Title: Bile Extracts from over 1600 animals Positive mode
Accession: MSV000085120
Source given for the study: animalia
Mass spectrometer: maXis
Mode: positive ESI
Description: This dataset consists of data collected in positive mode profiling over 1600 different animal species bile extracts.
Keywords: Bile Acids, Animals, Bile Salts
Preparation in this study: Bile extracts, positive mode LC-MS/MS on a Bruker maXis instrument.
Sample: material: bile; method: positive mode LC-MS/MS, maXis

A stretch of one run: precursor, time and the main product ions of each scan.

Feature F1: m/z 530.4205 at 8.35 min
121.0672 3486,
135.0844 1289,
149.0959 1759,
162.1288 222,
190.9262 286,
191.1376 639,
200.9610 340,
208.1727 1352,
247.0493 329,
247.0876 1855,
248.1007 414,
249.0877 307,
276.1937 9999,
277.1978 1898,
278.2009 219,
294.1506 297,
294.2027 2727,
295.2028 457,
527.3671 217

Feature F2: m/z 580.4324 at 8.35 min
121.0485 321,
121.0685 1501,
123.1097 471,
135.0788 757,
149.0961 665,
174.9539 295,
184.8896 717,
191.1424 1378,
192.1457 409,
200.9526 308,
206.9034 361,
208.1701 713,
276.1938 9999,
277.1945 1567,
294.2057 1535,
442.3203 299,
536.3848 321,
570.5102 370,
578.4377 356

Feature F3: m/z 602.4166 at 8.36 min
121.0654 175,
135.0059 232,
135.0801 200,
149.0802 122,
149.0970 215,
191.1384 150,
196.1373 111,
200.9528 214,
216.9154 171,
226.9051 106,
226.9578 119,
268.1262 109,
276.1924 1948,
277.1941 462,
284.8126 197,
288.1428 117,
298.1787 4414,
299.1832 878,
300.1231 105,
301.2124 106,
321.1982 126,
374.2226 112,
464.2472 115,
599.4457 112,
600.3954 207,
602.4176 9999

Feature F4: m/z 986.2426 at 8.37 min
146.9871 450,
164.0150 427,
167.0444 725,
200.9558 545,
225.0144 562,
226.9534 1511,
239.0953 410,
240.0974 489,
270.9724 573,
296.1041 500,
299.0477 725,
300.0572 686,
303.0597 388,
356.0648 669,
359.0344 421,
375.0863 421,
378.9038 522,
514.9043 601,
552.3912 748,
599.4859 680,
723.4910 663,
725.5420 410,
753.5959 404,
781.6453 545,
782.5836 1377,
783.5649 674,
836.5341 388,
986.2281 9999

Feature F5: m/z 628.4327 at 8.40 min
121.0676 176,
134.0400 91,
145.1072 121,
149.0667 85,
149.0968 237,
171.1037 87,
172.1039 88,
173.1242 143,
191.1512 144,
216.9185 102,
226.8656 93,
226.9435 101,
258.0652 88,
276.1957 1463,
277.1412 84,
277.1978 365,
298.1106 292,
298.1772 4194,
299.1434 100,
299.1789 1335,
300.1887 179,
341.3027 121,
347.1767 117,
353.2479 237,
625.4540 129,
626.3441 90,
626.4219 505,
628.4274 9999

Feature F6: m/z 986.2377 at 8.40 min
135.0044 504,
146.9819 434,
149.0467 434,
158.9699 337,
167.0545 342,
174.9564 653,
176.0689 368,
226.0384 355,
226.9534 794,
227.0331 342,
239.0888 447,
242.9392 399,
294.9325 368,
357.0719 500,
359.0387 452,
431.0782 557,
446.9074 390,
503.0984 495,
505.0983 412,
578.4058 785,
599.4473 381,
723.4664 504,
753.5879 473,
782.4894 434,
782.5690 627,
782.6060 763,
783.4603 456,
986.2362 9999

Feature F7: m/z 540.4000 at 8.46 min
135.0086 565,
175.1294 326,
200.9537 5947,
202.9944 345,
225.0247 321,
226.9511 383,
256.2530 867,
270.9674 364,
276.1977 877,
284.3069 604,
298.1837 1136,
311.2952 867,
336.9026 570,
336.9235 565,
537.4200 455,
538.4039 369,
538.5185 666,
540.3969 9999

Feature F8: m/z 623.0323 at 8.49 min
125.9916 875,
191.9623 1222,
200.9562 1424,
216.9225 1069,
289.9457 1250,
291.9434 917,
309.9522 2147,
331.9532 1542,
333.9411 882,
351.9563 1298,
352.9514 1041,
353.9590 944,
393.9709 3744,
413.9663 1888,
415.9701 2236,
455.9807 2311,
457.9959 979,
475.9950 4091,
477.9819 4522,
484.3480 868,
494.0100 840,
539.9244 1049,
540.0034 9999,
541.0042 2181,
558.0247 3278,
620.4680 861,
621.4291 1195,
623.0317 9324

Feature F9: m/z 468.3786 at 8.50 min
243.1295 379,
257.9979 449,
468.3788 9999

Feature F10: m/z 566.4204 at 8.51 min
121.0660 177,
135.0692 143,
158.9262 141,
158.9513 179,
158.9701 232,
169.0154 143,
184.8920 312,
226.9363 262,
226.9577 306,
276.1942 1880,
277.1923 288,
279.1934 157,
282.2662 234,
283.2416 165,
284.2901 675,
294.8174 135,
296.9045 179,
298.1761 3403,
299.1865 449,
311.2907 602,
312.3374 226,
313.3282 207,
340.3556 165,
560.9088 147,
566.4160 9999

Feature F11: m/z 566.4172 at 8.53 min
121.0611 234,
135.0835 143,
149.1343 165,
158.9669 405,
164.1131 118,
184.8893 111,
200.9536 126,
208.1409 112,
226.9239 157,
226.9548 560,
228.9636 122,
264.2628 109,
276.1967 1244,
277.1915 475,
283.2247 111,
283.2605 265,
284.3056 308,
294.8715 125,
298.1332 331,
298.1784 3515,
299.1759 801,
300.1753 157,
311.2827 211,
312.2175 128,
312.3200 174,
497.3243 163,
497.3851 114,
566.4171 9999

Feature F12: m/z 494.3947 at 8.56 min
135.0059 193,
184.8824 351,
192.1539 176,
235.9391 173,
241.0818 176,
242.8477 248,
289.9021 243,
371.2393 193,
494.3967 9999

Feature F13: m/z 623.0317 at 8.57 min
125.9884 794,
186.9546 786,
200.9479 1739,
216.9221 1382,
226.9512 1024,
269.9407 1167,
287.9490 993,
289.9438 1302,
329.9618 1104,
331.9529 1191,
340.3545 786,
351.9437 1254,
371.9459 850,
393.9708 3129,
413.9579 1604,
413.9895 2160,
415.9677 3803,
416.9641 850,
455.9810 3058,
457.9833 794,
475.9915 3160,
477.0070 1136,
477.9863 4153,
540.0046 9999,
540.9919 1271,
541.0220 1136,
558.0099 4239,
623.0303 9290

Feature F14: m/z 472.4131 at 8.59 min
121.0335 490,
121.0666 9999,
122.0699 807,
135.0056 390,
135.0484 249,
135.0822 3672,
135.1202 330,
136.0873 464,
149.0977 2805,
149.1330 295,
150.0910 318,
159.1263 207,
191.0841 270,
191.1428 5776,
192.1478 763,
200.9525 602,
208.1697 2191,
209.1720 319,
472.4119 514

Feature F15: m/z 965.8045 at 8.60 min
146.9844 1422,
158.9658 737,
167.0560 1416,
168.0575 1133,
200.9534 997,
225.0474 991,
226.0420 1268,
226.9458 1439,
239.0975 3711,
285.0089 732,
299.0589 3598,
300.0634 1924,
301.0399 714,
355.0682 1474,
356.0518 602,
359.0263 2472,
360.0302 1127,
415.0267 1651,
429.0440 708,
430.0946 679,
488.8922 1351,
494.3941 9999,
495.4004 4506,
496.4119 967,
497.3131 661,
498.3171 643,
556.8803 619,
832.5752 655

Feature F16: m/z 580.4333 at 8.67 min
121.0670 87,
135.0832 51,
276.1931 728,
277.2011 127,
298.1767 1546,
299.1808 268,
578.4162 53,
580.4327 9999

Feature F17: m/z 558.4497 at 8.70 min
121.0670 1820,
135.0817 782,
149.0974 774,
191.1440 1150,
208.1702 785,
276.1949 9999,
277.1990 1933,
294.2055 2629,
295.2096 550

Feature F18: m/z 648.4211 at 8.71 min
200.9493 251,
276.1956 498,
298.1744 1224,
299.1815 503,
580.4324 9999,
581.4373 3642,
582.3824 206,
582.4439 1011,
583.4390 260

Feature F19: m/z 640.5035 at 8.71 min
121.0720 587,
158.9659 554,
184.8903 1033,
200.9563 2470,
226.9508 1313,
242.8496 892,
276.1360 1025,
276.1975 4057,
277.1891 851,
283.2688 1265,
294.2076 1528,
295.2085 686,
298.1573 1074,
298.1813 1438,
357.2014 892,
359.2176 2810,
378.8253 595,
381.2008 628,
388.2367 570,
558.4382 570,
580.3000 1429,
580.4329 9999,
581.4344 5200,
582.4369 1355,
624.4413 644,
637.3993 818,
638.4654 777,
640.5038 570

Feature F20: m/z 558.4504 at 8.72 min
121.0673 2510,
122.0703 223,
135.0835 760,
136.0868 201,
149.0970 1094,
191.1439 1438,
192.1452 309,
208.1702 973,
276.1949 9999,
277.1998 1864,
278.1992 215,
294.2053 2780,
295.2100 450,
555.4088 252

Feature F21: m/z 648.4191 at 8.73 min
106.9538 262,
123.1173 262,
174.9557 446,
176.0675 313,
186.1863 262,
200.9538 501,
226.9530 532,
242.8393 317,
242.9441 313,
252.8736 384,
276.2004 818,
277.1944 262,
294.9439 270,
298.1801 1202,
299.1821 622,
321.2465 427,
348.2685 337,
366.2099 345,
570.4394 290,
580.3129 599,
580.4279 9999,
581.4356 4423,
582.4294 936,
583.4358 341,
645.5076 298,
646.4736 509

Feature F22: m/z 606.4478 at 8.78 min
158.9582 561,
200.9256 1734,
200.9533 9071,
206.8967 488,
226.9521 822,
276.1631 805,
276.1947 3027,
277.2035 1503,
279.1622 420,
294.1994 584,
298.1321 544,
298.1759 3542,
299.1731 782,
336.9287 929,
557.5267 431,
603.4430 380,
604.4484 380,
606.4451 9999

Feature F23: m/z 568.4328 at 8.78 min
158.9676 2912,
162.0501 431,
176.0421 292,
184.8890 581,
226.9530 5087,
227.9547 345,
252.8794 524,
276.1920 735,
277.1865 321,
283.2607 402,
284.2935 1000,
285.2997 333,
294.8664 662,
298.1757 2198,
299.1841 605,
303.3200 292,
312.3283 406,
315.0808 276,
415.2284 272,
519.3072 297,
568.4311 9999

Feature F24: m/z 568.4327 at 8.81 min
158.9675 4065,
159.9586 618,
159.9804 520,
184.8858 837,
226.9130 649,
226.9507 4841,
276.1993 2021,
283.2662 890,
284.2787 694,
285.3006 611,
286.2134 611,
294.9370 649,
298.1826 2722,
306.0098 505,
311.2953 626,
312.3366 581,
317.2237 663,
373.2361 520,
501.3012 513,
511.3565 875,
568.4326 9999

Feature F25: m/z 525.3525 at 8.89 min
252.8690 146,
403.3213 326,
525.3523 9999

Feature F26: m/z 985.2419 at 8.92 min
158.9720 561,
167.0544 671,
225.0434 786,
226.9335 393,
226.9544 771,
239.0943 1052,
240.0990 378,
241.0952 423,
299.0559 604,
300.0616 288,
355.0655 688,
356.0752 293,
357.0661 531,
358.0575 258,
359.0310 588,
359.9642 265,
360.0276 451,
361.0218 681,
429.0821 897,
430.0906 493,
431.0563 293,
431.0891 398,
432.0866 268,
504.8625 258,
525.3525 290,
526.3566 386,
780.5645 323,
985.2388 9999

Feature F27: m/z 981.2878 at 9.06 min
167.0593 4570,
200.9505 2602,
216.9282 2167,
225.0408 3217,
226.9500 6367,
239.0933 9999,
240.0944 2846,
241.0888 3435,
295.1088 1400,
299.0602 9042,
300.0644 3755,
301.0653 1382,
310.9260 1230,
355.0725 7304,
356.0648 2005,
357.0606 1731,
359.0247 5922,
360.0314 1428,
361.0131 1324,
361.0360 1382,
373.0815 1352,
415.0344 2374,
429.0801 4172,
430.0861 1854,
438.9014 1221,
503.0345 1665,
504.1134 1968,
505.1108 1420

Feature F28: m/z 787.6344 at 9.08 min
120.9665 227,
135.0003 210,
146.9795 578,
163.9976 321,
174.9648 205,
184.0247 245,
184.0732 3276,
200.9516 1082,
218.9165 227,
226.9532 774,
242.9388 319,
243.9372 348,
270.9764 315,
310.9076 225,
310.9336 350,
378.9250 317,
388.8461 212,
405.3082 9999,
406.2249 330,
406.3106 2224,
423.3206 2088,
424.2690 243,
424.3362 504,
446.3380 674,
446.9000 270,
447.3466 471,
649.5346 422,
748.4645 234

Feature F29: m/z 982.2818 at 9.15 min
158.9630 2844,
167.0414 1571,
167.0589 1698,
200.9553 3313,
225.0473 3991,
226.9510 4968,
239.0920 7377,
240.0924 2441,
241.0955 1592,
244.9833 1444,
299.0589 9999,
300.0596 5034,
310.9332 1794,
355.0684 5815,
356.0648 2802,
359.0215 3906,
360.0300 2219,
361.0199 1518,
373.0830 2335,
378.9214 1390,
415.0061 1900,
415.0345 2749,
416.0262 1274,
429.0536 2473,
429.0866 4077,
431.0702 1401,
503.1138 2367,
504.1194 1465

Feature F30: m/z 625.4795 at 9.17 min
158.9665 2549,
200.9541 1087,
216.8913 758,
216.9172 3408,
218.8976 1026,
218.9249 1210,
226.9174 850,
226.9510 4150,
289.9349 781,
294.9435 582,
327.2347 1233,
332.9379 704,
341.1983 1394,
343.2253 9579,
344.2223 1975,
345.2255 674,
347.1906 620,
415.9718 1110,
455.9621 1019,
475.9980 850,
477.9906 612,
540.0158 1363,
541.0303 942,
557.9778 582,
622.0302 9999,
623.0067 2143,
623.0499 2688,
625.4840 4694

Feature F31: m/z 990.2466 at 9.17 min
158.9610 523,
164.9169 494,
172.9771 306,
200.9554 740,
216.9191 619,
226.9524 2018,
243.9376 260,
294.9345 382,
299.1186 369,
362.9329 323,
378.8147 247,
378.9153 787,
380.9460 375,
388.8542 435,
420.8782 309,
430.8607 306,
444.8626 286,
446.9007 688,
514.8986 329,
625.4772 250,
985.2362 589,
986.0471 494,
986.2474 6948,
987.0180 378,
987.2366 9999,
988.0565 428,
988.2421 8578,
990.2476 2149

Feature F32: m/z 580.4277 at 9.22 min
133.1031 388,
142.0757 393,
158.9647 803,
159.0572 388,
169.1284 490,
175.9971 490,
177.0216 461,
184.8853 610,
216.9197 501,
276.2090 1282,
284.2781 433,
298.1758 1636,
299.1711 393,
299.2083 712,
577.4403 513,
577.4778 541,
578.3273 416,
578.3974 735,
580.4357 9999

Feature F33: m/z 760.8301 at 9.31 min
158.9650 3591,
180.9653 578,
184.0148 463,
184.0729 9999,
185.0771 1109,
200.9500 2285,
204.0720 490,
216.9266 7426,
217.9066 537,
218.9209 1578,
226.9138 1000,
226.9510 7436,
228.9568 626,
252.8685 592,
284.9168 809,
286.9057 524,
294.9073 680,
294.9431 803,
327.2194 687,
336.9339 578,
345.1768 503,
352.8958 1891,
362.9034 1102,
404.8861 476,
430.9079 850,
488.8621 551,
605.3771 469,
625.4778 701

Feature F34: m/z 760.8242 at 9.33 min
148.9487 682,
158.9647 2444,
184.0757 9999,
185.0810 1688,
200.9522 2337,
216.9228 5014,
218.9198 1662,
226.9475 7616,
227.9541 536,
243.9492 464,
270.9847 444,
284.9189 709,
294.9343 967,
327.2203 927,
328.2214 457,
345.1891 669,
352.8830 1238,
354.8980 1027,
354.9630 550,
360.9657 622,
362.9198 550,
420.8865 1284,
422.8615 742,
430.9200 609,
580.4216 470,
625.4849 755

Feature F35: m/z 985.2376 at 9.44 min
158.9629 671,
167.0587 609,
200.9456 305,
216.9185 585,
218.9220 283,
225.0465 367,
226.9537 1537,
239.0936 642,
299.0607 1095,
300.0533 555,
301.0609 469,
310.9286 307,
336.9287 375,
355.0577 979,
356.0621 442,
359.0065 439,
359.0294 493,
361.0262 464,
429.0905 426,
430.0864 405,
430.8996 326,
431.0861 270,
452.8917 316,
503.0986 326,
504.1063 280,
546.8499 275,
924.5584 310,
985.2322 9999

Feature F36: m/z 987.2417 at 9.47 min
158.9648 507,
167.0607 497,
168.0590 448,
200.9572 751,
216.9261 1164,
218.8537 389,
218.9164 382,
226.9065 334,
226.9510 1980,
270.9663 393,
285.9888 327,
299.0596 348,
301.0562 368,
355.0684 403,
357.0702 379,
359.0207 466,
361.0243 327,
362.0275 406,
362.9298 448,
378.8922 358,
404.9189 361,
410.8530 323,
420.8850 399,
430.8975 424,
984.9550 334,
985.0841 969,
985.2412 8774,
987.2308 9999

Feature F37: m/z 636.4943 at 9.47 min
134.0151 501,
158.9635 5825,
200.9571 1020,
218.9372 410,
226.9099 923,
226.9514 9999,
227.9561 1082,
276.1938 1113,
283.2429 1376,
294.8589 1125,
294.9277 587,
298.1208 526,
298.1798 1626,
311.2957 1216,
430.9082 550,
633.4438 489,
636.4927 6342

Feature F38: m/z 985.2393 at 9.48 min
158.9639 500,
167.0602 1153,
200.9537 705,
216.9248 948,
225.0439 969,
226.9525 1660,
239.0894 2118,
240.0855 451,
241.0942 455,
270.9777 431,
282.0507 601,
299.0543 1662,
300.0547 840,
301.0467 740,
336.9384 812,
355.0142 542,
355.0628 1385,
356.0678 642,
357.0695 698,
359.0341 1160,
360.0303 590,
362.9334 517,
420.8799 489,
429.0591 580,
430.0900 434,
505.0968 507,
983.7349 507,
985.2414 9999

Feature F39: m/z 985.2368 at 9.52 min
167.0614 337,
200.9546 1097,
216.9097 316,
216.9258 581,
225.0441 602,
226.0455 413,
226.9527 2741,
239.0956 730,
240.0964 407,
241.1001 347,
243.9468 468,
299.0583 738,
300.0612 906,
301.0591 392,
325.2026 489,
327.2262 304,
355.0707 757,
356.0624 696,
359.0292 730,
360.0051 344,
360.0349 417,
415.0350 362,
429.0724 356,
430.0659 377,
430.0980 377,
503.1293 383,
505.1060 389,
985.2360 9999

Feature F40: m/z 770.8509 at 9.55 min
158.9666 3813,
184.0749 1675,
190.9036 435,
200.9515 1036,
216.9135 605,
226.9495 9999,
227.9426 740,
228.9506 431,
244.9780 518,
270.9660 808,
294.9371 431,
298.0180 363,
341.3125 440,
362.9248 1820,
364.8722 455,
401.9406 368,
419.2429 450,
430.9074 624,
564.8271 387,
628.5256 440,
633.5145 416

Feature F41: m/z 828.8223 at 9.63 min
119.0819 791,
148.9369 726,
158.9677 1759,
200.9511 1897,
211.0078 589,
216.9253 5263,
218.9207 1202,
226.9505 9999,
244.9613 541,
270.9792 1097,
284.9214 549,
294.9192 629,
294.9465 710,
301.2224 549,
336.9167 629,
347.1803 549,
352.8943 3527,
354.9081 1089,
362.9293 1130,
372.9970 646,
420.8566 1001,
420.8943 1452,
422.9759 597,
489.2260 549,
526.2181 767,
555.6619 549,
556.8749 557,
598.4230 557

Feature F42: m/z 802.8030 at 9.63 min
135.0072 1175,
158.9675 1025,
162.0442 806,
184.0773 643,
190.9245 643,
200.9276 759,
200.9519 2734,
216.9269 752,
226.9532 9999,
227.9527 1128,
258.8962 581,
270.9788 1730,
294.9999 465,
336.9201 1011,
352.8813 574,
362.9250 1039,
394.8863 1128,
420.8727 629,
426.9597 506,
430.8792 601,
463.1956 492,
497.3707 615

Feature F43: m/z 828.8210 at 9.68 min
158.9675 1559,
184.0788 455,
200.9487 1603,
202.9633 416,
216.9225 4509,
218.9214 1415,
226.9509 9999,
227.9535 793,
294.9509 532,
326.9014 383,
336.9173 632,
352.9027 2296,
354.8974 1243,
362.9327 932,
368.8793 505,
420.8871 1847,
422.8926 782,
430.8979 621,
488.8334 682,
490.8731 665,
825.5065 399

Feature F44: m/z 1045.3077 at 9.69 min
140.0649 580,
158.9697 1348,
167.0355 604,
200.9470 915,
216.9218 1177,
226.9017 768,
226.9508 9999,
270.9781 980,
294.9160 964,
294.9408 874,
336.9325 727,
342.8707 572,
356.0715 670,
362.9181 2369,
363.9263 547,
378.9288 768,
404.9163 948,
430.8869 2051,
430.9200 3269,
472.9210 768,
498.8958 1283,
566.8551 662,
572.8465 637,
608.8752 997,
634.8480 874,
813.5403 572

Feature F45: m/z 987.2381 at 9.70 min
158.9595 352,
176.0535 419,
200.9507 798,
216.9252 583,
223.0734 380,
226.9543 1847,
239.1004 751,
270.9643 709,
299.0269 317,
299.0574 481,
301.0677 352,
336.9088 325,
352.8602 798,
352.9065 642,
354.8824 392,
354.9073 403,
362.9079 360,
414.0939 329,
430.9209 301,
447.2025 337,
447.9208 301,
514.8937 360,
783.5687 313,
984.9895 376,
985.0803 1147,
985.1301 1150,
985.2455 9999,
987.2419 9023

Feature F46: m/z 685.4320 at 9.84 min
685.4322 9999

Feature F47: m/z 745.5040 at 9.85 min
134.9994 1031,
150.9865 637,
184.0792 684,
200.9511 9999,
201.9531 826,
206.8912 535,
208.8268 614,
216.9249 1582,
226.9480 1557,
268.9298 881,
270.9740 1361,
272.0239 716,
276.9461 566,
325.2057 1927,
327.2186 1227,
336.8828 1188,
336.9254 1557,
607.4418 558,
607.4752 889,
608.4672 629,
630.4280 574,
685.4389 1833,
686.4210 622,
742.5563 653

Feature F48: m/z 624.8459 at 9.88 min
158.9374 421,
158.9661 3115,
162.0473 476,
200.9561 881,
204.9759 728,
216.9189 4143,
218.9173 1122,
226.9496 4433,
289.8874 410,
311.2426 378,
311.2933 668,
331.9273 372,
340.3430 602,
353.8029 405,
370.9509 421,
393.9753 706,
475.9688 542,
477.9505 383,
519.9843 503,
540.0078 1763,
541.0237 815,
558.0073 1456,
622.0248 9999,
622.9348 438,
623.0363 2348

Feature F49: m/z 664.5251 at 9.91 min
121.0592 429,
132.9899 401,
158.9641 2362,
192.1078 480,
200.9519 723,
219.2028 446,
226.9516 3874,
267.1096 412,
298.1780 1678,
311.1175 452,
311.2941 2192,
324.8909 378,
325.2050 2300,
326.2191 469,
327.2245 842,
439.2129 378,
440.2106 435,
495.2448 1763,
496.2675 893,
551.3108 1220,
552.3207 418,
664.5254 9999

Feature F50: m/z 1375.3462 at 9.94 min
226.9492 1987,
227.9579 990,
294.9318 629,
298.0911 917,
327.2294 657,
355.0499 636,
356.0686 1286,
357.0690 1156,
359.0119 802,
362.9286 867,
371.0893 766,
372.0988 1452,
375.0883 824,
430.9229 643,
446.1233 954,
488.8656 643,
566.9095 600,
584.8749 506,
692.8568 571,
694.8474 592,
732.1370 556,
760.8316 687,
828.8004 614,
870.7994 578,
878.5702 578,
940.6706 571,
1373.3540 5063,
1375.3402 9999

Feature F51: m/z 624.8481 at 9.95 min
103.0117 450,
158.9666 3354,
200.9471 984,
213.0178 486,
216.9255 5131,
218.9162 1074,
226.9508 7060,
227.9647 534,
270.9847 474,
272.9266 498,
286.9698 468,
311.2877 1543,
336.9441 426,
340.3304 582,
340.3589 462,
349.9650 474,
441.3988 516,
455.9836 732,
475.9925 450,
477.9586 552,
477.9911 834,
539.9706 606,
540.0076 954,
557.9928 738,
621.9122 1722,
622.0275 9999,
622.9425 486,
623.0231 1662
